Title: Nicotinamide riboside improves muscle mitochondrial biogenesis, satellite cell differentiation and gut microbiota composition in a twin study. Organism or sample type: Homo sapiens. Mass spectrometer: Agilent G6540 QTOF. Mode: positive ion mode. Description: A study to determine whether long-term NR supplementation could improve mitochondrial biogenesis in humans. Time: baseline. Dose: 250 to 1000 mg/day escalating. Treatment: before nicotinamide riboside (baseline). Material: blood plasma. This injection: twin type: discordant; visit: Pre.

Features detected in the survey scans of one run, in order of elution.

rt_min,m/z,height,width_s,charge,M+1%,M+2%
2.92,419.162,5.4e2,5,-,-,-
2.92,131.161,4.7e2,13,-,-,-
2.92,883.530,4.1e2,4,-,-,-
2.93,881.514,1.0e3,6,1,43,-
2.93,242.223,7.0e2,13,-,-,-
2.93,530.103,6.0e2,5,-,-,-
2.93,257.223,5.6e2,27,-,-,-
2.93,157.171,4.3e2,4,-,-,-
2.93,440.382,4.2e2,3,-,-,-
2.93,410.346,4.0e2,26,-,-,-
2.93,79.990,3.8e2,9,-,-,-
2.94,181.134,6.1e2,25,-,-,-
2.94,185.163,4.9e2,3,-,-,-
2.95,199.129,7.7e2,22,-,-,-
2.95,498.401,3.9e2,16,-,-,-
2.96,599.503,1.9e3,4,-,-,-
2.96,454.370,4.9e2,8,-,-,-
2.96,625.518,4.8e2,12,-,-,-
2.96,266.172,4.3e2,11,-,-,-
2.96,859.531,4.1e2,5,-,-,-
2.96,167.154,3.9e2,8,-,-,-
2.97,266.222,8.0e2,9,-,-,-
2.97,300.205,6.3e2,9,-,-,-
2.98,308.295,2.1e3,108,-,-,-
2.98,384.347,1.5e3,82,-,-,-
2.98,557.444,6.5e2,31,-,-,-
2.98,119.089,6.1e2,26,-,-,-
2.98,358.093,5.5e2,36,-,-,-
2.98,158.964,5.2e2,24,-,-,-
2.99,251.182,4.0e2,5,-,-,-
3.00,129.102,8.9e2,17,-,-,-
3.00,226.178,7.3e2,4,-,-,-
3.00,644.494,7.0e2,53,-,-,-
3.00,195.147,6.4e2,12,-,-,-
3.00,234.222,6.2e2,17,-,-,-
3.00,262.251,4.7e2,9,-,-,-
3.00,136.050,4.5e2,7,-,-,-
3.01,193.141,5.9e2,14,-,-,-
3.01,391.286,5.9e2,6,-,-,-
3.01,195.185,5.5e2,59,-,-,-
3.01,265.115,5.3e2,6,-,-,-
3.01,142.097,4.4e2,15,-,-,-
3.01,199.179,3.8e2,5,-,-,-
3.02,80.947,5.6e2,16,-,-,-
3.02,92.933,5.0e2,4,-,-,-
3.02,187.056,4.7e2,4,-,-,-
3.02,128.107,4.3e2,7,-,-,-
3.04,453.397,1.0e3,19,-,-,-
3.04,197.127,6.9e2,5,-,-,-
3.04,185.164,4.9e2,5,-,-,-
3.04,542.429,3.9e2,6,-,-,-
3.05,208.168,4.6e2,7,-,-,-
3.05,679.514,4.6e2,7,-,-,-
3.06,707.490,9.1e2,12,1,54,-
3.06,322.284,7.0e2,12,-,-,-
3.07,195.123,1.7e3,38,-,-,-
3.07,168.123,7.4e2,16,-,-,-
3.07,351.331,5.5e2,14,-,-,-
3.07,365.346,4.8e2,15,-,-,-
3.07,239.151,4.8e2,3,-,-,-
3.07,347.316,4.1e2,20,-,-,-
3.08,150.113,1.3e3,4,-,-,-
3.08,600.467,1.1e3,18,-,-,-
3.08,210.162,6.1e2,9,-,-,-
3.09,336.314,1.1e3,23,1,38,-
3.09,497.425,7.8e2,27,-,-,-
3.09,513.422,5.6e2,8,-,-,-
3.10,125.107,2.3e3,45,-,-,-
3.10,212.144,9.1e2,24,-,-,-
3.10,181.168,5.4e2,9,-,-,-
3.10,89.060,4.6e2,12,-,-,-
3.10,601.517,4.5e2,6,-,-,-
3.10,243.206,4.3e2,18,-,-,-
3.10,171.149,3.9e2,7,-,-,-
3.11,114.065,7.7e2,6,-,-,-
3.11,341.172,3.8e2,6,-,-,-
3.12,194.118,2.2e3,54,-,-,-
3.12,364.342,1.5e3,23,-,-,-
3.12,603.536,5.6e2,7,-,-,-
3.12,520.337,5.3e2,3,-,-,-
3.13,114.055,8.3e2,9,-,-,-
3.13,382.378,7.8e2,8,-,-,-
3.13,127.934,5.9e2,4,-,-,-
3.14,86.908,2.3e3,5,-,-,-
3.14,282.280,9.8e2,4,-,-,-
3.14,125.937,9.6e2,6,-,-,-
3.14,440.359,4.3e2,6,-,-,-
3.14,155.117,4.3e2,10,-,-,-
3.15,628.500,7.8e2,6,1,39,-
3.15,109.076,7.1e2,6,-,-,-
3.15,193.144,4.7e2,5,-,-,-
3.15,251.184,4.1e2,7,-,-,-
3.16,454.371,4.1e2,4,-,-,-
3.16,184.143,3.9e2,8,-,-,-
3.17,428.383,6.9e2,51,-,-,-
3.17,391.284,5.6e2,9,-,-,-
3.18,425.367,9.5e2,8,-,-,-
3.18,199.129,7.4e2,12,-,-,-
3.18,272.233,5.9e2,20,-,-,-
3.18,364.307,5.7e2,7,-,-,-
